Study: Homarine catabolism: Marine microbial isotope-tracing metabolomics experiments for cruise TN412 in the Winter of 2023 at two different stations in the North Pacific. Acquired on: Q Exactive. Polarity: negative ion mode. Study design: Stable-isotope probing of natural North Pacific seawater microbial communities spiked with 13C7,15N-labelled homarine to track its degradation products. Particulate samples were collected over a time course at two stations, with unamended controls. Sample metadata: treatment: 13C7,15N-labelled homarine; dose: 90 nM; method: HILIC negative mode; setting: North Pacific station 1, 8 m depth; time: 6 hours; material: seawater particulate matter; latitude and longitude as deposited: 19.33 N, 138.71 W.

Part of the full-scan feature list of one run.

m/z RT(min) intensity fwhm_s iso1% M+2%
158.934 14.93 1.9e5 4 - -
212.134 14.93 3.6e4 7 - -
143.070 14.93 3.2e4 12 - -
152.917 14.94 1.3e5 4 - -
238.891 14.94 9.1e4 3 - -
210.059 14.96 8.7e4 18 - -
330.842 14.98 1.8e5 4 - -
214.080 14.98 1.6e5 41 - -
124.020 15.20 2.2e5 12 - -
96.889 15.30 2.0e5 4 - -
129.091 15.38 1.5e5 16 - -
184.007 15.41 1.2e5 12 - -
76.969 15.44 1.6e5 11 - -
218.905 15.46 1.3e5 36 - -
61.036 15.47 8.4e4 35 - -
249.970 15.49 9.4e4 19 - -
87.008 15.52 9.0e4 7 - -
138.019 15.52 8.4e4 6 - -
85.028 15.52 6.7e4 32 - -
314.877 15.55 2.3e5 22 - -
94.992 15.55 1.5e5 10 - -
220.939 15.55 9.4e4 7 - -
414.821 15.55 8.5e4 7 - -
412.844 15.55 7.6e4 19 - -
61.027 15.57 7.8e4 37 - -
179.882 15.57 6.0e4 8 - -
115.920 15.57 5.6e4 18 - -
283.630 15.58 4.3e4 24 - -
103.998 15.60 1.2e5 32 - -
276.842 15.62 1.4e5 16 - -
171.910 15.62 6.9e4 10 - -
93.017 15.62 6.2e4 6 - -
470.898 15.63 6.3e4 16 - -
154.965 15.65 9.7e4 9 - -
232.883 15.65 9.5e4 27 - -
528.951 15.65 5.6e4 21 - -
106.040 15.66 2.1e5 4 - -
450.791 15.66 6.6e4 23 - -
151.039 15.66 5.5e4 10 - -
95.979 15.66 4.8e4 128 - -
136.891 15.66 3.6e4 12 - -
214.080 15.68 1.9e5 69 - -
330.842 15.68 1.6e5 34 - -
409.001 15.69 4.1e4 26 - -
218.885 15.71 6.5e4 27 - -
184.976 15.73 3.7e4 11 - -
96.969 15.77 1.9e5 169 - -
132.056 15.77 1.1e5 6 - -
91.029 15.77 9.2e4 6 - -
107.035 15.79 1.2e5 8 - -
109.040 15.79 8.9e4 8 - -
232.874 15.79 8.3e4 35 - -
88.003 15.79 3.6e4 4 - -
120.971 15.79 3.0e4 7 - -
338.854 15.81 5.3e4 25 - -
352.823 15.81 5.3e4 8 - -
336.859 15.82 2.3e5 40 - -
61.004 15.82 5.8e4 16 - -
189.040 15.82 2.8e4 7 - -
492.880 15.84 7.5e4 35 - -
226.929 15.84 4.1e4 17 - -
179.882 15.84 3.6e4 15 - -
143.915 15.87 3.8e4 6 - -
358.841 15.88 6.2e4 34 - -
80.916 15.90 3.9e4 12 - -
146.024 15.92 4.8e4 18 - -
136.891 15.92 4.2e4 24 - -
93.017 15.92 3.0e4 10 - -
456.808 15.93 8.2e4 37 - -
114.935 15.93 2.7e4 6 - -
238.891 15.95 1.3e5 44 - -
254.857 15.95 7.9e4 44 - -
199.170 15.95 5.1e4 11 - -
161.008 15.95 5.0e4 8 - -
308.048 15.95 4.6e4 37 - -
120.937 15.96 4.3e4 24 - -
96.976 15.96 4.1e4 4 - -
78.918 15.96 3.7e4 8 - -
294.849 15.98 3.8e4 7 - -
117.018 15.99 1.3e5 13 - -
209.009 16.01 1.4e5 11 - -
165.019 16.01 8.0e4 18 - -
61.017 16.02 9.7e4 14 - -
95.951 16.04 4.8e4 12 - -
61.027 16.06 6.8e4 34 - -
134.915 16.07 7.4e4 42 - -
191.019 16.09 1.1e5 21 - -
352.823 16.10 4.3e4 29 - -
212.874 16.10 2.7e4 6 - -
152.917 16.14 1.7e5 85 - -
109.040 16.15 1.4e5 7 - -
61.004 16.15 6.1e4 15 - -
148.112 16.15 5.1e4 17 - -
86.024 16.15 4.7e4 54 - -
143.915 16.15 4.6e4 28 - -
93.017 16.15 2.2e4 6 - -
116.959 16.20 2.9e4 15 - -
158.934 16.22 2.4e5 83 - -
192.910 16.22 9.8e4 74 - -
258.882 16.22 5.0e4 28 - -
136.939 16.22 4.9e4 65 - -
310.855 16.22 3.2e4 8 - -
146.024 16.23 5.1e4 34 - -
212.017 16.23 4.8e4 64 - -
312.894 16.23 3.9e4 8 - -
318.827 16.23 2.6e4 6 - -
250.948 16.25 2.8e4 7 - -
312.856 16.27 3.8e4 15 - -
135.970 16.27 2.6e4 9 - -
107.035 16.28 2.0e5 5 - -
132.056 16.28 1.1e5 3 - -
141.000 16.28 9.8e4 56 - -
120.056 16.28 9.7e4 6 - -
260.873 16.28 8.6e4 35 - -
105.045 16.28 7.5e4 5 - -
131.035 16.28 6.8e4 9 - -
195.906 16.28 3.4e4 22 - -
339.904 16.28 2.8e4 6 - -
91.029 16.30 1.3e5 8 - -
148.051 16.30 6.8e4 7 - -
82.029 16.30 6.4e4 13 - -
92.024 16.30 6.3e4 14 - -
90.009 16.30 5.2e4 5 - -
95.024 16.30 5.1e4 6 - -
123.055 16.30 5.1e4 9 - -
110.035 16.30 4.2e4 14 - -
82.040 16.30 3.3e4 15 - -
61.017 16.32 6.9e4 10 - -
82.960 16.32 3.1e4 7 - -
380.823 16.32 2.9e4 11 - -
306.857 16.32 2.9e4 6 - -
115.003 16.32 2.7e4 5 - -
237.871 16.33 8.5e4 15 - -
78.918 16.33 3.2e4 13 - -
386.034 16.35 5.2e4 12 - -
159.893 16.35 5.2e4 14 - -
164.895 16.35 3.1e4 6 - -
165.040 16.35 2.4e4 5 - -
61.027 16.36 6.8e4 25 - -
320.828 16.36 3.2e4 11 - -
226.927 16.36 2.6e4 21 - -
162.893 16.38 6.1e4 15 - -
236.870 16.38 5.5e4 11 - -
61.004 16.38 4.7e4 6 - -
156.894 16.38 4.6e4 13 - -
211.280 16.38 2.8e4 16 - -
121.028 16.40 1.4e5 65 - -
240.871 16.40 1.0e5 14 - -
238.870 16.40 8.5e4 13 - -
239.871 16.40 5.2e4 16 - -
161.893 16.40 2.9e4 7 - -
93.017 16.41 3.3e4 8 - -
61.002 16.43 1.4e5 9 - -
234.872 16.43 6.5e4 16 - -
312.894 16.43 4.7e4 26 - -
160.892 16.43 4.3e4 19 - -
116.079 16.43 3.6e4 25 - -
242.873 16.43 3.3e4 15 - -
256.236 16.45 4.2e4 20 - -
308.048 16.45 2.3e4 16 - -
61.017 16.46 9.2e4 17 - -
115.920 16.46 3.9e4 42 - -
120.937 16.48 3.1e4 45 - -
133.013 16.51 3.1e4 15 - -
74.989 16.53 3.0e4 12 - -
74.993 16.54 6.0e4 17 - -
143.070 16.54 3.5e4 22 - -
114.935 16.54 2.9e4 6 - -
236.877 16.54 2.1e4 6 - -
224.906 16.56 8.7e4 99 - -
264.899 16.56 4.6e4 59 - -
174.908 16.56 4.5e4 44 - -
165.040 16.56 2.6e4 11 - -
90.009 16.57 2.6e4 11 - -
406.903 16.59 3.8e4 17 - -
98.966 16.60 7.2e4 24 - -
61.027 16.60 6.7e4 19 - -
168.960 16.60 2.8e4 14 - -
81.045 16.62 5.2e4 12 - -
115.003 16.62 3.2e4 21 - -
111.019 16.62 2.6e4 10 - -
131.035 16.62 2.3e4 10 - -
61.004 16.64 5.2e4 13 - -
176.932 16.64 3.0e4 32 - -
116.959 16.64 3.0e4 37 - -
109.941 16.67 3.7e4 20 - -
80.916 16.69 3.7e4 45 - -
87.019 16.70 3.2e4 8 - -
92.024 16.72 4.3e4 17 - -
95.024 16.72 3.2e4 9 - -
124.028 16.72 2.4e4 18 - -
121.051 16.72 2.3e4 11 - -
157.011 16.73 3.2e4 8 - -
136.051 16.73 3.1e4 8 - -
262.908 16.73 3.1e4 4 - -
138.910 16.73 2.3e4 12 - -
184.937 16.75 6.1e4 29 - -
61.006 16.75 4.4e4 12 - -
358.841 16.75 2.4e4 6 - -
235.121 16.78 3.5e4 10 - -
